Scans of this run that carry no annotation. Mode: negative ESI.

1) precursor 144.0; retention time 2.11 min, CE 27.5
'124.9' '1'
'143.9' '100'

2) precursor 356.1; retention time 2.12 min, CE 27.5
'194.2' '100'

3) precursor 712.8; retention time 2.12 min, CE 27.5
'356.1' '100'

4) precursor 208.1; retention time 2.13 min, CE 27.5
'119.1' '4'
'120.0' '19'
'121.0' '8'
'145.0' '3'
'146.0' '8'
'164.0' '100'
'188.9' '3'
'190.0' '7'

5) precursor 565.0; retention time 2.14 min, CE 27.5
'194.1' '5'
'356.0' '100'

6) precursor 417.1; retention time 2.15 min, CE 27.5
'207.1' '7'
'208.1' '100'
'292.1' '2'

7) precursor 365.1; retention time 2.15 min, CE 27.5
'203.2' '20'
'245.1' '2'
'275.0' '100'
'287.2' '2'
'305.1' '8'
'317.1' '31'
'347.2' '4'

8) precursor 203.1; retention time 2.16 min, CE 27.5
'116.1' '26'
'142.0' '11'
'159.0' '100'
'173.1' '2'
'185.9' '10'

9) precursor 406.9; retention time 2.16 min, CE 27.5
'203.2' '100'

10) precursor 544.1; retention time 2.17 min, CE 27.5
'203.0' '100'

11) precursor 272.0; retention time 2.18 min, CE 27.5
'153.0' '6'
'190.1' '9'
'192.0' '100'
'193.0' '9'
'210.1' '4'
'254.1' '13'

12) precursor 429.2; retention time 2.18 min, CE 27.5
'203.1' '21'
'204.1' '3'
'225.1' '100'
'226.1' '8'
'265.2' '7'
'266.1' '11'
'267.2' '4'
'298.0' '5'
'339.2' '17'
'369.1' '6'

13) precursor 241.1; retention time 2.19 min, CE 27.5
'130.0' '2'
'197.1' '100'
'198.1' '10'

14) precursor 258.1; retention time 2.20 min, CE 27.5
'178.0' '100'
'179.1' '10'
'194.1' '4'

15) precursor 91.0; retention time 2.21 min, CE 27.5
'59.0' '4'
'70.9' '6'
'88.9' '5'
'91.0' '100'

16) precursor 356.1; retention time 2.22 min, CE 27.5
'194.1' '100'

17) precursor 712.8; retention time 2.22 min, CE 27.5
'297.2' '12'
'354.3' '2'
'355.2' '9'
'356.1' '100'
'362.2' '3'
'391.3' '3'
'438.9' '4'
'504.5' '3'
'550.2' '6'
'585.2' '2'
'592.0' '7'
'613.4' '3'
'615.4' '5'
'631.8' '2'
'637.2' '3'
'638.4' '6'
'667.5' '10'
'681.2' '3'
'692.9' '5'
'693.9' '2'
'695.1' '6'
'703.9' '37'
'704.8' '14'

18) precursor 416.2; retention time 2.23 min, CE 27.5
'224.0' '2'
'372.3' '2'
'373.3' '9'
'397.3' '3'
'398.3' '22'
'399.1' '100'

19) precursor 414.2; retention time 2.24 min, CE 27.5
'190.1' '7'
'304.1' '2'
'396.3' '21'
'397.1' '100'
'398.2' '6'

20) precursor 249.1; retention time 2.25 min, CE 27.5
'73.9' '3'
'113.0' '4'
'130.9' '100'
'173.9' '8'
'205.1' '3'

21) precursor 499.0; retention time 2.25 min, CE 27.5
'249.2' '100'

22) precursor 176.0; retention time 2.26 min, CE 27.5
'148.1' '6'
'149.0' '1'
'175.9' '100'

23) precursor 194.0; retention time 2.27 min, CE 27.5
'122.9' '100'
'124.1' '5'
'135.1' '19'
'152.0' '2'
'194.0' '85'

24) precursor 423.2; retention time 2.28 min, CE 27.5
'217.1' '100'
'218.1' '10'
'261.0' '7'
'379.1' '33'
'380.2' '3'

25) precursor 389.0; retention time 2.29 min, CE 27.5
'194.0' '100'

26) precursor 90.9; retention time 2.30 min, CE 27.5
'59.0' '5'
'70.9' '9'
'89.0' '4'
'90.9' '100'

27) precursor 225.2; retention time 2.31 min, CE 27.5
'81.0' '20'
'82.9' '100'
'84.1' '7'
'124.9' '8'
'143.1' '27'
'181.1' '5'
'206.4' '4'
'207.1' '67'
'208.1' '9'
'209.1' '12'

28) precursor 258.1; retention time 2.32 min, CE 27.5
'170.1' '2'
'178.0' '6'
'199.0' '100'
'200.1' '3'
'240.0' '4'

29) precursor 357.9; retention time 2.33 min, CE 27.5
'121.9' '100'
'313.2' '2'
'314.3' '2'

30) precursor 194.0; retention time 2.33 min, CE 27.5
'122.9' '100'
'123.9' '7'
'135.0' '17'
'152.0' '3'
'179.2' '2'
'194.0' '66'

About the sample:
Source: Rattus norvegicus
Acquired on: Thermo Q Exactive Orbitrap
Sample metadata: material: brain tissue; method: negative mode, reversed phase C18-PFP; chromatography: Reversed phase; ACE Excel 2 C18-PFP (100 x 2.1mm, 2um)
Data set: Cocaine administration and withdrawal
